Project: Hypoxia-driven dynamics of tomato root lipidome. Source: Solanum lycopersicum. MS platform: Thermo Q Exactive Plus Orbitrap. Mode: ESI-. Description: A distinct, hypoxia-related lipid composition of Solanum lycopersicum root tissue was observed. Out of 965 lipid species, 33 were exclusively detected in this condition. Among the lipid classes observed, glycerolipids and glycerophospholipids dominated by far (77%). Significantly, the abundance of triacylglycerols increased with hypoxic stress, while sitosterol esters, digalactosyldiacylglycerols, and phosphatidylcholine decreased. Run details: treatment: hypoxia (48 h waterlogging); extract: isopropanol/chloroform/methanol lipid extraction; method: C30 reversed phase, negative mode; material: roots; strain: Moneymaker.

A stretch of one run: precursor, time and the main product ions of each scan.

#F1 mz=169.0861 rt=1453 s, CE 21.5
mz,intensity
169.086,43
126.100,5
125.096,100
125.059,6
95.004,5
71.049,6

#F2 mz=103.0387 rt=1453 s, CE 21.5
mz,intensity
103.039,27
79.912,10
69.065,10
59.049,18
57.033,100

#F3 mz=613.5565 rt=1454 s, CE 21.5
mz,intensity
613.557,100
595.912,3
569.565,8
237.995,3

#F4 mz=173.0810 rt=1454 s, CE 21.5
mz,intensity
173.081,100
145.086,7
129.878,11
122.838,6
115.920,7
111.080,62
108.130,5
99.925,7

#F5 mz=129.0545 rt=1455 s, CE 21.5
mz,intensity
123.052,41
101.023,48
85.028,100
60.083,45

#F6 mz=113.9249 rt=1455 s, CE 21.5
mz,intensity
113.925,46
97.930,5
69.998,92
68.994,100
59.049,4
57.033,3

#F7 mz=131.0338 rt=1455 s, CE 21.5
mz,intensity
131.034,40
113.925,100
99.924,63
87.044,80
85.064,21

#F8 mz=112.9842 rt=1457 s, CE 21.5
mz,intensity
112.984,10
68.994,100
59.049,1

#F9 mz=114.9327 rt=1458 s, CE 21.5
mz,intensity
114.933,100
99.924,50
68.994,77
53.067,5

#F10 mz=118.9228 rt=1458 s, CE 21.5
mz,intensity
118.923,100
100.924,10

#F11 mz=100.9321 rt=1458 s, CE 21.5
mz,intensity
100.932,100
71.041,11

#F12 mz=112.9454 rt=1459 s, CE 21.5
mz,intensity
70.913,1
68.994,100
59.049,1

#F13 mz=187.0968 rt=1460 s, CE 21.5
mz,intensity
187.097,100
159.893,6
158.892,4
143.898,5
142.897,3
141.116,3
139.172,3
126.100,3
125.096,42
119.038,3
90.934,3

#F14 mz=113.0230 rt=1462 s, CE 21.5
mz,intensity
68.994,100
59.049,1

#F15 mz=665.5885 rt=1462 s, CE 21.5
mz,intensity
665.587,100
621.597,6
258.653,1
230.559,2
146.695,2
125.520,2
84.597,2
73.956,5
73.416,1
70.677,10
65.267,1
53.709,1
50.851,1

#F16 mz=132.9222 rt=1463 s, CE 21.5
mz,intensity
132.922,18
116.919,3
115.919,100
100.932,7
72.002,2
70.931,13
63.063,2
60.948,2

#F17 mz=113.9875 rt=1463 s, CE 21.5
mz,intensity
113.988,14
97.930,5
97.001,3
69.998,75
68.994,100
59.049,4
57.033,3

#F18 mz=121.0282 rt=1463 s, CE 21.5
mz,intensity
121.028,100
103.323,3
97.268,13
86.571,3
83.553,4
75.361,4
72.859,3
58.056,4

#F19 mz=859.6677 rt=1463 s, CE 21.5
mz,intensity
307.905,20
232.383,19
205.420,17
150.383,19
136.424,19
113.317,19
71.220,100
61.502,21

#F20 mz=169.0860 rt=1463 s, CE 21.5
mz,intensity
169.086,38
125.096,100
125.060,6
101.140,5
96.025,5
71.049,10
55.065,4

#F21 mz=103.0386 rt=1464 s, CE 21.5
mz,intensity
103.038,28
80.756,9
79.309,9
71.221,21
71.217,28
59.049,24
57.033,100

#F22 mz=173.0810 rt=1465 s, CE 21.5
mz,intensity
173.081,100
111.080,62
78.920,8
65.891,7
59.012,7
54.987,7
50.994,7

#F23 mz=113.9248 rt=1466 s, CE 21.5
mz,intensity
113.925,39
97.929,5
82.061,2
69.998,82
68.994,100
59.049,3
57.033,3

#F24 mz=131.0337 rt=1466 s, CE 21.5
mz,intensity
131.034,55
113.925,99
99.924,49
87.044,100
85.064,39

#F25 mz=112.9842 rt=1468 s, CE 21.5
mz,intensity
112.984,10
68.994,100
59.049,1

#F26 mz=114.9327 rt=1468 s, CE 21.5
mz,intensity
114.933,100
99.924,48
97.930,9
68.994,62
61.945,4

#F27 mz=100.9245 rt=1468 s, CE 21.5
mz,intensity
100.945,19
100.932,100
100.925,47
99.924,36

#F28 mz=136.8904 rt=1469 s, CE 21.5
mz,intensity
136.891,100
93.044,7
93.033,13

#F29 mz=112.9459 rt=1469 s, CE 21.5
mz,intensity
68.994,100
59.049,1

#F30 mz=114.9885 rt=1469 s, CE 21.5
mz,intensity
114.989,6
99.924,100
97.930,18
68.994,81
59.012,5

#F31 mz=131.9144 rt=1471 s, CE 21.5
mz,intensity
115.919,100
100.932,7
99.924,12
56.083,2

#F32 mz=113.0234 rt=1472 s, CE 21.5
mz,intensity
68.994,100
59.049,1

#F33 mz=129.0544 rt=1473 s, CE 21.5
mz,intensity
111.634,13
99.925,21
97.597,14
85.028,21
76.094,11
70.541,100
66.527,11
63.330,11
59.189,13

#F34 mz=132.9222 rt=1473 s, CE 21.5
mz,intensity
132.922,20
116.920,4
115.919,100
100.932,7
100.926,1
70.930,4

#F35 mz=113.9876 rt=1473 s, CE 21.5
mz,intensity
113.988,16
97.930,7
76.047,2
69.998,83
68.994,100
59.049,4
57.033,3

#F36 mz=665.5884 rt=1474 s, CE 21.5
mz,intensity
665.588,100
621.598,7
73.956,6
73.952,1

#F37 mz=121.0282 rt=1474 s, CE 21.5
mz,intensity
121.028,100
97.266,4
94.028,4
91.851,2
70.776,3
69.652,41

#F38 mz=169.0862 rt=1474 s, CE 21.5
mz,intensity
169.086,31
125.096,100
125.060,6
71.049,12

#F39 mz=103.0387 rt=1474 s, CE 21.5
mz,intensity
103.039,42
100.924,11
70.934,12
59.049,23
57.033,100

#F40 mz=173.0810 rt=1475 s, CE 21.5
mz,intensity
173.081,100
129.878,15
111.080,64
79.013,5
59.012,7
53.024,6

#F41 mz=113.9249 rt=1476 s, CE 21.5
mz,intensity
113.925,44
101.850,2
97.930,5
69.998,75
68.994,100
59.049,3
57.033,2
52.039,2

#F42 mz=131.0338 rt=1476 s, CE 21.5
mz,intensity
113.925,100
99.924,34
87.044,75
85.064,30
84.944,14
80.046,13

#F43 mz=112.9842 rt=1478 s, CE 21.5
mz,intensity
112.984,10
70.033,3
68.994,100
59.049,1

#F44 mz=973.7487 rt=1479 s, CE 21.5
mz,intensity
973.748,100
931.683,3
515.654,3
478.423,2
391.225,6
269.249,23
255.233,49

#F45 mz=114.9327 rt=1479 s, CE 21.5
mz,intensity
114.933,100
99.924,46
97.930,9
68.994,56

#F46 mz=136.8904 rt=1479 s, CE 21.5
mz,intensity
136.890,100
109.093,2
93.045,4
93.033,12

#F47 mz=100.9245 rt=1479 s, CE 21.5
mz,intensity
100.925,100
92.085,3

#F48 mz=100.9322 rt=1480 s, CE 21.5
mz,intensity
100.932,100
71.041,5

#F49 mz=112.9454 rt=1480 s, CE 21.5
mz,intensity
68.994,100
59.049,1

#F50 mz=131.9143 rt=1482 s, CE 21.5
mz,intensity
120.643,3
116.260,3
115.919,100
100.932,10
99.924,10
97.266,4
91.435,3
69.638,11
69.634,31
68.336,3
60.410,3
59.788,3
54.197,3
53.729,3
53.550,3

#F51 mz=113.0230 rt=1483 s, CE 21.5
mz,intensity
68.994,100
59.049,2
